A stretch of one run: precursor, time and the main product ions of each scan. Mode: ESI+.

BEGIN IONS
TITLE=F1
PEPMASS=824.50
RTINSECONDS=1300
806.575 999
807.569 732
184.075 454
804.559 355
818.508 327
808.582 300
822.555 295
820.529 280
814.559 274
805.547 226
815.564 205
819.520 168
821.516 159
801.588 146
END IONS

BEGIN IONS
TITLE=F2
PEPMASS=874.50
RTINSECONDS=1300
603.531 999
575.506 864
867.588 783
866.586 767
599.501 649
869.544 619
852.533 596
854.591 588
577.522 467
874.488 417
604.537 407
601.516 394
857.537 392
858.528 379
END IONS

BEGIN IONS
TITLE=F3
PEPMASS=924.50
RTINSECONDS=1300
910.595 999
627.529 683
901.511 661
911.605 550
909.538 418
919.489 397
911.454 363
904.556 356
913.467 323
902.501 292
914.653 288
921.537 282
628.543 264
914.583 252
END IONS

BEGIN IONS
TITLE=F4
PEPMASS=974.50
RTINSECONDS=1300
958.667 999
954.635 652
529.319 539
955.634 532
963.594 495
959.680 447
505.328 439
956.634 413
967.545 376
533.369 362
970.658 328
515.372 327
527.304 306
963.454 303
END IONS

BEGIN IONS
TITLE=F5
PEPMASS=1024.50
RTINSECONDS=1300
1002.693 999
1022.766 927
1019.601 814
575.371 741
559.383 731
1003.702 676
1020.610 579
597.346 459
505.330 414
557.371 398
577.393 368
531.339 352
569.306 349
1006.535 340
END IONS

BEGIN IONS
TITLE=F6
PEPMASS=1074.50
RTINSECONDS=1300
1067.642 999
1063.617 930
1064.623 636
1065.647 517
1057.655 508
1068.664 475
1061.642 428
1069.666 385
1059.699 376
615.343 331
1064.746 259
561.408 236
1051.665 227
613.342 224
END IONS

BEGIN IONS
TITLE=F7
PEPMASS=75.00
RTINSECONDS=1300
59.048 999
53.001 201
60.045 178
69.044 130
61.027 106
53.039 92
70.064 77
65.036 48
51.024 45
END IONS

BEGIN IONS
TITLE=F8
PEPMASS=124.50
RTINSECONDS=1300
59.049 999
118.086 803
65.038 620
121.029 411
58.065 371
122.097 336
79.054 316
73.066 298
72.080 257
55.054 245
93.059 227
77.038 221
108.078 221
114.091 187
END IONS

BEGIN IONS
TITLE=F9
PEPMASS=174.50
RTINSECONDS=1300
158.155 999
149.023 362
158.098 172
135.104 154
102.091 153
159.157 153
57.070 97
107.088 97
55.054 94
152.144 92
145.100 89
121.026 85
93.066 84
163.040 79
END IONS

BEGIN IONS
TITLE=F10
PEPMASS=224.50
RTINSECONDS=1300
205.157 999
149.023 833
220.182 392
163.146 331
93.069 243
121.100 230
207.173 223
105.068 211
133.099 208
95.083 205
217.106 195
91.054 191
81.069 186
119.084 182
END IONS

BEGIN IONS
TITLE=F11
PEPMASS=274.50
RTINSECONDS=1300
149.024 999
205.089 78
150.028 77
256.300 70
270.281 59
95.086 59
81.070 55
67.054 42
END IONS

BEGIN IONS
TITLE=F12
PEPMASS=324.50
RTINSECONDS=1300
312.360 999
311.261 291
313.261 232
313.363 230
151.096 228
279.233 224
304.299 189
107.069 143
249.183 137
147.078 118
319.285 109
95.084 107
89.058 102
309.267 101
END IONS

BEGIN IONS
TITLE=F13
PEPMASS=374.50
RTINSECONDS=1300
149.022 999
354.336 665
337.308 402
333.294 384
133.086 378
357.279 361
195.121 341
363.317 339
181.049 337
361.307 317
355.072 295
359.293 280
371.250 271
365.183 261
END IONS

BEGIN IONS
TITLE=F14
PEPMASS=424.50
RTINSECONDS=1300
421.342 999
405.337 942
387.325 732
403.333 715
415.298 580
401.328 540
385.308 513
413.336 398
407.321 341
389.337 296
422.347 285
411.324 270
419.323 263
311.184 246
END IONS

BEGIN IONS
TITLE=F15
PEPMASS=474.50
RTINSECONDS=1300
449.361 999
463.345 892
431.351 866
467.373 763
465.365 691
413.341 665
223.170 655
447.348 581
445.331 545
389.341 525
405.365 511
461.319 508
455.357 506
429.338 465
END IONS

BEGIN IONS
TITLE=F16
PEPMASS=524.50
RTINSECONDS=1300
501.391 999
505.327 841
503.407 817
519.403 797
521.419 691
517.387 597
513.354 569
507.341 543
515.370 518
502.395 423
504.411 397
475.379 363
520.404 340
485.396 326
END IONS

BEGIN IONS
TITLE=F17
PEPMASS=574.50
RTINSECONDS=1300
559.389 999
557.362 619
561.408 617
550.626 575
553.388 364
551.369 363
555.346 343
552.388 328
279.231 315
560.391 288
551.629 270
558.366 259
562.412 230
563.421 199
END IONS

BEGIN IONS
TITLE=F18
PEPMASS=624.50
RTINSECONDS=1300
617.457 999
619.480 982
615.444 745
621.442 667
605.423 585
607.439 519
604.426 506
620.474 506
610.183 495
603.502 458
603.411 454
601.388 446
613.432 445
609.458 439
END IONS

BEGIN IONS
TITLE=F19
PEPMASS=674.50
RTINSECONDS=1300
663.438 999
651.454 873
657.436 636
650.443 572
664.446 564
545.313 480
652.455 458
665.437 447
661.412 438
671.414 353
655.401 320
184.072 319
653.408 265
658.434 251
END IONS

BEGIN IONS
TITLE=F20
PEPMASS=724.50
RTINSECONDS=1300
184.074 999
703.580 463
704.582 235
709.475 125
708.507 117
705.471 111
711.396 109
707.517 107
701.404 106
721.495 106
717.589 100
717.462 95
718.569 91
701.557 88
END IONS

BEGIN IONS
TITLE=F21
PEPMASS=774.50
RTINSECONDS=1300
184.073 999
756.555 909
772.576 704
767.544 669
757.556 633
768.541 595
769.542 464
758.566 351
752.534 284
760.580 268
754.539 246
761.563 236
759.547 228
770.517 187
END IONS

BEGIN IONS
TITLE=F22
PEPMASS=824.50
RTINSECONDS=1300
806.575 999
807.574 537
818.516 451
184.074 352
804.563 307
822.560 301
820.530 288
814.566 275
815.532 236
808.585 221
805.577 221
819.521 192
811.520 183
817.547 141
END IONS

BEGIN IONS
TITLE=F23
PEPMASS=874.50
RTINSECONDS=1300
867.580 999
866.578 792
853.546 748
869.550 670
874.497 657
603.539 578
858.541 563
854.518 532
871.537 502
852.517 495
861.531 494
856.538 456
862.641 400
864.619 342
END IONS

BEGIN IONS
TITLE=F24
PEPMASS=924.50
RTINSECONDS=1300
910.606 999
901.520 590
914.620 571
627.534 554
915.597 552
911.443 504
909.547 441
903.552 412
913.582 365
916.635 339
912.626 338
922.011 296
911.586 295
902.521 293
END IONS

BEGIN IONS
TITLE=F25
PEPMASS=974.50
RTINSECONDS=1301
958.673 999
954.639 890
957.603 613
959.666 567
960.680 487
963.452 369
955.657 301
953.634 286
971.764 274
964.632 250
507.300 245
956.640 242
965.485 237
551.312 218
END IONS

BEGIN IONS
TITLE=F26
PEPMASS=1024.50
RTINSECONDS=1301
1022.752 999
1019.583 941
1002.687 564
1020.592 496
1021.638 496
1003.691 447
1010.645 339
1022.630 325
1000.662 321
1009.564 314
597.345 311
1013.584 297
1015.651 296
579.345 292
END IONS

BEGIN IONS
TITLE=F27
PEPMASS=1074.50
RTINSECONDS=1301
1063.610 999
1067.639 654
1064.630 623
1065.607 592
1068.635 504
1069.656 363
1053.698 298
1062.811 250
575.375 238
543.272 237
545.274 220
1050.675 217
1066.637 213
613.330 209
END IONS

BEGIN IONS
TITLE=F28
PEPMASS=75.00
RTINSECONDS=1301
59.050 999
69.045 210
53.002 155
53.038 136
58.030 118
60.047 114
61.030 95
73.065 64
70.067 48
55.053 48
65.038 46
67.054 45
72.079 44
56.049 41
END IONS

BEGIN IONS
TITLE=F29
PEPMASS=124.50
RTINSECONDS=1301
118.085 999
59.048 888
65.038 526
122.093 396
58.064 347
73.064 344
106.063 332
91.054 328
55.053 300
79.052 279
108.078 267
77.037 262
121.028 250
72.081 226
END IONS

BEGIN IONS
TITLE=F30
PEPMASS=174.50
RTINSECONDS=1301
158.154 999
149.022 278
102.089 140
163.130 116
135.044 116
159.157 104
147.113 98
57.069 94
158.095 88
121.090 83
117.065 80
143.072 76
91.054 69
163.040 68
END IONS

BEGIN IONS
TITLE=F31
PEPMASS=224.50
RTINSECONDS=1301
149.024 999
205.159 880
163.149 281
220.185 276
121.103 268
219.177 232
159.066 211
107.086 211
207.168 211
206.164 199
95.084 191
217.108 189
91.055 186
149.097 182
END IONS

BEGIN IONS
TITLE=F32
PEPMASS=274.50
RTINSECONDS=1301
149.024 999
150.027 122
270.281 77
205.086 75
256.299 59
81.070 59
95.086 55
67.054 46
END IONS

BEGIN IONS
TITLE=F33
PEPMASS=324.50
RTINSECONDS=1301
312.363 999
313.273 730
311.263 292
313.366 288
151.099 281
279.236 257
304.300 221
133.094 189
315.242 183
281.249 167
240.244 165
95.087 154
319.283 139
89.059 136
END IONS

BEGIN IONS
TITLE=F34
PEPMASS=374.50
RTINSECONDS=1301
149.023 999
354.337 635
337.310 437
363.313 331
133.088 316
195.122 296
338.339 286
355.072 271
355.278 261
319.287 238
371.252 236
151.099 231
333.300 220
364.336 218
END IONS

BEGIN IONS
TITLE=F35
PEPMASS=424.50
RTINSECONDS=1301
405.335 999
403.337 984
421.338 980
415.315 848
387.326 796
385.311 556
401.338 491
413.340 421
411.323 407
404.333 365
389.337 363
407.322 338
419.321 322
406.336 302
END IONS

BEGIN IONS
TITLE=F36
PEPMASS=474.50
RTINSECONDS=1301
449.363 999
463.344 981
467.375 961
431.352 849
465.362 732
413.340 671
403.353 655
447.346 629
389.340 610
223.168 588
455.351 581
457.364 579
429.336 562
445.331 519
END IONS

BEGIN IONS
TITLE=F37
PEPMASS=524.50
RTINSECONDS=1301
501.391 999
505.326 834
503.405 759
519.401 743
513.354 659
521.415 646
507.346 560
515.368 495
517.384 453
475.385 430
504.409 407
506.330 400
502.397 387
520.406 375
END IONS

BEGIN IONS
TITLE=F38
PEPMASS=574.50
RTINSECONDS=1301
559.385 999
550.626 656
557.361 620
561.407 537
551.370 368
553.386 349
560.393 329
555.349 317
279.232 314
552.388 313
551.631 265
558.366 253
562.415 240
563.418 230
END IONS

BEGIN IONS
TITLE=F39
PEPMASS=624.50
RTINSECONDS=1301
619.472 999
617.452 832
615.442 759
605.425 598
618.449 508
621.406 505
610.181 505
609.454 487
601.388 467
607.449 457
620.468 441
603.405 427
613.327 418
616.449 400
END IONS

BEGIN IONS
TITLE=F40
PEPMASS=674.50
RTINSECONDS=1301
663.439 999
657.411 985
651.454 977
664.442 774
659.422 677
661.422 627
665.437 587
545.311 557
650.445 548
652.458 510
671.418 503
653.419 459
658.470 453
669.407 384
END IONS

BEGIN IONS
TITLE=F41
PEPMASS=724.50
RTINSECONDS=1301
184.075 999
703.574 432
704.554 280
705.454 131
711.456 129
701.417 121
709.473 120
706.510 113
717.483 108
702.419 107
719.574 104
715.469 100
714.482 97
716.497 94
END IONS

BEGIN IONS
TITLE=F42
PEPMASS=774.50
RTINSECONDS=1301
184.074 999
756.556 933
767.551 892
768.550 666
772.580 665
757.554 586
769.544 456
758.559 412
751.558 347
761.551 347
770.541 323
753.534 310
755.540 252
754.527 241
END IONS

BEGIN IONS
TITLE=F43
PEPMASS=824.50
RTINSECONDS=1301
806.566 999
807.567 587
818.505 514
184.071 440
804.562 367
815.550 342
819.511 334
820.524 334
805.569 299
822.542 291
814.553 257
816.552 255
821.521 247
808.577 199
END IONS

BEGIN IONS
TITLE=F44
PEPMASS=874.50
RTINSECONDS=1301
853.546 999
869.567 915
867.581 909
866.576 880
862.640 871
575.505 752
603.529 687
852.539 679
874.495 672
854.543 663
868.585 645
856.557 622
865.551 620
870.590 614
END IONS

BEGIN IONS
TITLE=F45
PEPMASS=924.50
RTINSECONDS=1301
910.601 999
901.518 891
914.630 701
911.600 562
902.521 495
627.538 470
911.460 466
915.646 409
921.519 310
913.567 292
916.451 261
920.476 256
909.554 254
905.539 254
END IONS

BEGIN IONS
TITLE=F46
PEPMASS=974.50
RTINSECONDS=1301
958.669 999
954.644 742
959.665 604
955.638 404
529.332 339
961.631 339
963.462 307
527.311 270
525.302 260
951.588 246
972.639 243
547.264 240
551.318 222
957.621 221
END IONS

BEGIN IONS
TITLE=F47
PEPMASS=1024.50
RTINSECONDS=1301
1022.751 999
1019.592 942
1002.675 509
1003.662 471
1021.609 430
1020.579 409
567.283 325
1005.660 275
1001.622 274
1022.559 211
1005.535 210
571.331 187
597.338 186
1004.679 183
END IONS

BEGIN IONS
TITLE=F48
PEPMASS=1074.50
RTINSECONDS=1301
1063.624 999
1067.640 675
1064.604 364
1065.604 353
1057.680 286
1068.656 277
1069.598 256
613.315 194
597.350 184
1059.692 184
1069.681 174
1053.580 173
567.282 161
589.298 159
END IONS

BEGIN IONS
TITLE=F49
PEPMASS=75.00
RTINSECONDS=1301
59.049 999
69.044 191
53.003 184
61.029 168
60.046 141
65.037 68
53.038 60
70.064 45
END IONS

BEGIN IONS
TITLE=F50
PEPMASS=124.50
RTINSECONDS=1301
118.087 999
59.049 956
58.066 537
65.039 528
73.063 410
122.096 392
121.027 359
103.053 284
55.054 238
108.077 238
91.053 227
121.089 225
77.038 212
115.056 199
END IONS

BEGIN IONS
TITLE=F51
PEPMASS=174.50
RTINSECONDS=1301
158.154 999
149.023 258
158.099 175
135.105 157
159.155 135
163.129 134
73.064 113
162.123 106
102.091 99
57.069 96
130.066 94
121.101 93
163.042 91
152.140 88
END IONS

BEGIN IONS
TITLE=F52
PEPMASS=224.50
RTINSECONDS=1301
205.157 999
149.024 967
220.183 361
93.070 243
119.086 233
219.174 224
206.160 217
159.064 215
95.087 203
81.070 200
91.054 200
107.085 197
163.146 193
217.106 191
END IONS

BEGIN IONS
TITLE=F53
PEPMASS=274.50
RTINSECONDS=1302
149.023 999
150.026 98
205.085 58
270.282 56
95.086 56
81.070 56
67.054 51
256.299 49
57.070 43
END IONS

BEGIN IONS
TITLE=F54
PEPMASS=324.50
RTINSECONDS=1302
312.361 999
313.273 875
239.234 268
313.365 262
304.299 235
314.278 224
279.230 218
311.253 213
151.099 199
147.080 172
95.085 170
305.248 166
309.278 144
57.070 138
END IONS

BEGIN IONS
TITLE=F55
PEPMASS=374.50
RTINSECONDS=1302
354.336 999
149.023 849
337.310 438
363.305 355
355.069 320
338.342 311
195.123 294
361.309 294
133.090 288
365.286 263
369.267 260
151.099 257
355.273 240
371.261 226
END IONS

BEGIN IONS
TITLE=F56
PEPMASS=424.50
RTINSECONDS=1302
403.342 999
387.329 975
421.342 888
405.340 841
385.312 543
401.344 540
415.292 467
389.341 431
406.344 361
411.328 358
404.331 348
413.344 345
419.315 331
133.093 310
END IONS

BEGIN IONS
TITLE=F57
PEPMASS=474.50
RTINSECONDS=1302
463.344 999
431.355 961
449.366 907
467.375 897
413.344 819
455.359 728
465.361 722
403.359 672
395.351 625
447.349 617
429.344 601
223.171 591
445.334 567
437.347 533
END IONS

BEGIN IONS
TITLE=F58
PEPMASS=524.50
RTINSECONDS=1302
501.395 999
503.410 959
505.333 940
519.406 898
513.359 842
521.423 769
515.372 581
517.391 556
507.348 553
502.401 470
475.386 454
506.335 442
520.410 420
504.414 397
END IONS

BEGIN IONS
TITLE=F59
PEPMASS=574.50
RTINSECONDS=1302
559.388 999
550.628 735
561.409 701
557.361 699
551.369 430
279.231 376
555.349 360
553.385 351
560.393 349
562.414 304
552.389 297
551.631 296
558.367 285
563.419 277
END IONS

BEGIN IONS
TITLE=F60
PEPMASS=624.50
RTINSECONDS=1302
619.473 999
617.458 924
615.447 784
621.431 611
605.427 553
611.384 549
607.440 530
609.460 507
603.506 444
610.185 444
613.326 438
613.425 388
601.389 382
620.482 378
END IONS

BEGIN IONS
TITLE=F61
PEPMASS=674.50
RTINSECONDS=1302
663.445 999
651.455 902
664.451 701
665.438 587
661.409 458
659.399 385
650.438 367
657.439 344
652.459 344
184.073 314
545.311 309
667.448 294
669.391 285
655.423 256
END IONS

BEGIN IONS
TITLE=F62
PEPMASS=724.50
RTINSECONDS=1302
184.074 999
703.572 464
704.570 337
719.554 150
711.417 142
715.441 133
701.408 129
718.550 117
707.495 115
703.421 113
721.506 105
705.547 100
709.429 92
713.429 91
END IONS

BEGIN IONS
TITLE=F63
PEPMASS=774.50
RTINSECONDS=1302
756.554 999
184.072 942
767.539 682
772.565 641
757.549 577
768.544 519
769.533 440
758.570 394
760.570 320
751.565 286
755.543 251
770.520 219
752.552 216
754.522 214
END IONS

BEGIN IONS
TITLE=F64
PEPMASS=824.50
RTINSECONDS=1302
806.570 999
807.577 548
818.514 448
804.561 376
184.072 364
808.563 340
820.521 327
814.570 297
819.517 281
805.556 248
822.542 247
815.557 201
811.514 181
821.540 176
END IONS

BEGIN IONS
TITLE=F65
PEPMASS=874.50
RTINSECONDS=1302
866.585 999
575.497 661
874.504 632
603.539 626
857.557 625
867.574 563
863.586 522
859.529 500
870.583 442
852.516 428
627.535 420
853.513 388
854.570 368
869.565 336
END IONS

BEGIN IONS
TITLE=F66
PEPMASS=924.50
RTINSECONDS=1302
914.636 999
910.609 606
915.648 589
627.537 449
902.528 385
901.528 372
909.553 275
628.539 250
912.614 245
911.614 237
913.598 232
911.459 228
489.362 217
916.644 216
END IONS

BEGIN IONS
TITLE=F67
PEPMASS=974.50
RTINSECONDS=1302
958.659 999
959.655 905
954.639 601
955.646 436
513.351 377
951.640 354
551.308 341
529.326 335
963.464 327
957.616 326
966.559 320
965.503 298
961.594 240
960.664 232
END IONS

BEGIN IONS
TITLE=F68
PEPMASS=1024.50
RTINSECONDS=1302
1019.590 999
1020.592 699
1022.748 659
1002.688 567
1001.645 402
1021.607 351
1003.716 248
1003.603 221
1000.676 210
1009.585 205
1013.682 200
563.248 199
555.363 194
1007.662 189
END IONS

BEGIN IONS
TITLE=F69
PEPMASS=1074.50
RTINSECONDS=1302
1063.616 999
1064.614 492
1067.639 418
1068.642 262
1069.661 262
1065.624 209
1071.718 177
1056.633 152
1071.593 145
1058.691 144
1061.692 144
1054.709 140
1055.598 136
1057.651 132
END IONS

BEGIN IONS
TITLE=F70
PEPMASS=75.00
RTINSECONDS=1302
59.049 999
69.044 176
53.002 152
60.047 103
70.065 100
61.027 79
53.038 74
51.022 67
55.052 62
72.082 61
73.065 59
58.064 51
56.050 47
67.052 42
END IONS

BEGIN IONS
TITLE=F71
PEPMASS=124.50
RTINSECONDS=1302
59.048 999
118.084 624
65.037 438
77.038 338
107.074 305
122.094 299
72.078 298
121.026 287
58.064 284
73.063 240
55.053 212
91.052 198
108.081 178
79.052 169
END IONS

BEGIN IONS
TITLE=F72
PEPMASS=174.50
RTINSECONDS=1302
158.155 999
149.026 256
102.091 174
159.158 136
135.103 136
158.097 131
170.097 97
172.103 95
57.070 86
79.054 80
81.070 79
103.057 78
149.114 74
150.029 74
END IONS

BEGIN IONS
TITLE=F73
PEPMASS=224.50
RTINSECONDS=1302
205.160 999
149.024 644
220.185 235
163.148 232
93.072 209
207.172 197
95.085 197
219.174 180
81.070 175
107.085 174
119.086 160
109.100 150
67.054 146
79.055 145
END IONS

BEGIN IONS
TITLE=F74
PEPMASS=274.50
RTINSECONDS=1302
149.023 999
150.025 183
205.086 75
95.085 74
81.069 73
256.300 65
67.054 55
57.070 48
270.279 43
121.100 43
END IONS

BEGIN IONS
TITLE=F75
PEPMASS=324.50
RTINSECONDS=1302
313.273 999
312.363 773
239.235 364
314.274 272
279.233 186
57.069 152
304.297 147
313.367 145
95.085 143
151.094 139
107.071 134
311.254 128
71.085 106
85.100 103
END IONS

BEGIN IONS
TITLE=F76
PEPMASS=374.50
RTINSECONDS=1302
149.022 999
353.267 895
354.333 713
338.339 480
355.069 419
337.308 399
361.310 377
195.121 342
363.304 333
133.094 292
151.096 270
355.267 255
354.266 251
351.274 240
END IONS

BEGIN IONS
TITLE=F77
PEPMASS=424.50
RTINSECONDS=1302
405.337 999
421.340 928
387.326 911
403.350 858
415.326 655
385.312 599
401.332 577
417.332 446
411.326 388
419.332 357
413.342 355
404.337 342
377.336 266
422.337 256
END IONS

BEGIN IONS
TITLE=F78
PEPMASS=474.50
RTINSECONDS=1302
463.345 999
449.365 837
431.356 823
467.375 699
413.342 684
395.354 665
447.349 643
403.360 632
465.366 632
429.341 590
455.359 575
437.346 523
223.170 517
445.339 485
END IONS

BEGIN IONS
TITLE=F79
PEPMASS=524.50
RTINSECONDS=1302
501.397 999
503.411 945
513.358 862
519.405 782
505.330 769
521.421 615
473.365 607
515.374 574
517.390 564
507.349 557
475.384 542
281.250 500
403.360 471
502.400 459
END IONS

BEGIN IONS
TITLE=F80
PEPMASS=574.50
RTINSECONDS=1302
559.388 999
561.411 940
550.631 773
557.364 748
551.372 526
279.232 384
553.388 378
552.393 349
560.393 325
551.633 321
555.349 320
563.267 312
558.368 294
562.417 292
END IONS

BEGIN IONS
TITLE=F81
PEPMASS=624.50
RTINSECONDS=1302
617.455 999
619.475 993
615.451 982
605.432 688
607.442 629
618.457 603
613.430 565
610.183 543
609.459 534
603.418 493
601.393 479
616.458 465
620.482 448
613.327 408
END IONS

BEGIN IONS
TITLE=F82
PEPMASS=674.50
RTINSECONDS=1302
663.440 999
651.455 913
657.405 739
659.418 604
664.450 587
665.439 579
661.413 518
667.419 426
652.464 424
650.455 411
184.074 410
669.404 410
658.443 400
655.402 373
END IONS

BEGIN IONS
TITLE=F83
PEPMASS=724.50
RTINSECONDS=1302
184.073 999
703.572 406
704.566 256
719.565 161
707.510 137
702.541 125
706.524 98
717.555 92
718.572 91
708.509 88
721.465 82
709.422 77
701.470 77
713.503 72
END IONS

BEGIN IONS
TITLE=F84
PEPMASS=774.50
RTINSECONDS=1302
184.074 999
756.558 931
767.551 660
768.546 603
757.552 601
772.570 495
758.564 351
770.544 295
760.579 271
751.574 260
752.557 243
759.556 231
753.521 221
754.531 214
END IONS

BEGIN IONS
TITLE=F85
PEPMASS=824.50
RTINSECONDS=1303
806.571 999
807.563 592
184.074 375
804.573 324
805.554 324
818.517 295
814.568 288
820.532 269
808.585 210
819.508 193
811.511 192
815.565 182
822.547 177
821.538 153
END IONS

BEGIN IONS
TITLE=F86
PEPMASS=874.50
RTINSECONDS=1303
857.525 999
866.586 984
869.551 828
862.663 803
852.522 800
575.508 779
603.540 719
601.519 616
599.510 615
858.579 612
859.543 604
860.581 506
861.551 476
874.498 473
END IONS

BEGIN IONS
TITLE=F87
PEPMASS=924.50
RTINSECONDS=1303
914.634 999
627.532 529
915.647 483
901.515 440
910.618 423
909.556 399
916.645 361
903.540 330
911.454 264
904.581 239
902.510 229
911.615 226
628.535 207
910.544 206
END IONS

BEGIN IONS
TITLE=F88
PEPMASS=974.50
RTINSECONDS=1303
958.666 999
954.652 671
965.477 526
959.675 516
964.477 493
963.468 423
955.619 382
960.639 344
513.356 303
525.306 300
531.336 292
966.600 290
970.728 284
967.512 275
END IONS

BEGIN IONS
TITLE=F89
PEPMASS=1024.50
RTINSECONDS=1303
1019.587 999
1020.595 611
1022.767 410
1003.693 339
1021.579 332
1002.680 249
1004.629 249
551.312 226
599.338 224
1022.640 185
567.277 184
1005.648 164
1021.744 156
1007.643 151
END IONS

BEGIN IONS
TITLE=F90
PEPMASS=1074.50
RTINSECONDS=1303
1063.616 999
1067.664 447
1065.623 415
1064.613 309
1068.649 230
1055.676 200
1070.727 163
569.292 153
577.384 151
1056.620 143
1068.805 130
567.273 129
1069.646 120
579.401 120
END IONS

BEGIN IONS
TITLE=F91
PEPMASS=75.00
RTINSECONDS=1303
59.049 999
60.046 197
61.032 147
69.045 128
53.002 109
70.066 101
73.065 85
65.038 80
68.048 72
58.032 70
72.043 61
53.037 45
END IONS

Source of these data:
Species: Homo sapiens
Acquired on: TripleTOF 5600+
Method: SWATH positive mode
Material: serum
Clinical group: NASH with hepatocellular carcinoma
Data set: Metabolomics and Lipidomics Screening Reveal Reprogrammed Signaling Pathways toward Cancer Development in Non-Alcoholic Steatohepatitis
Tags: NASH, HCC, Cancer, Metabolomics
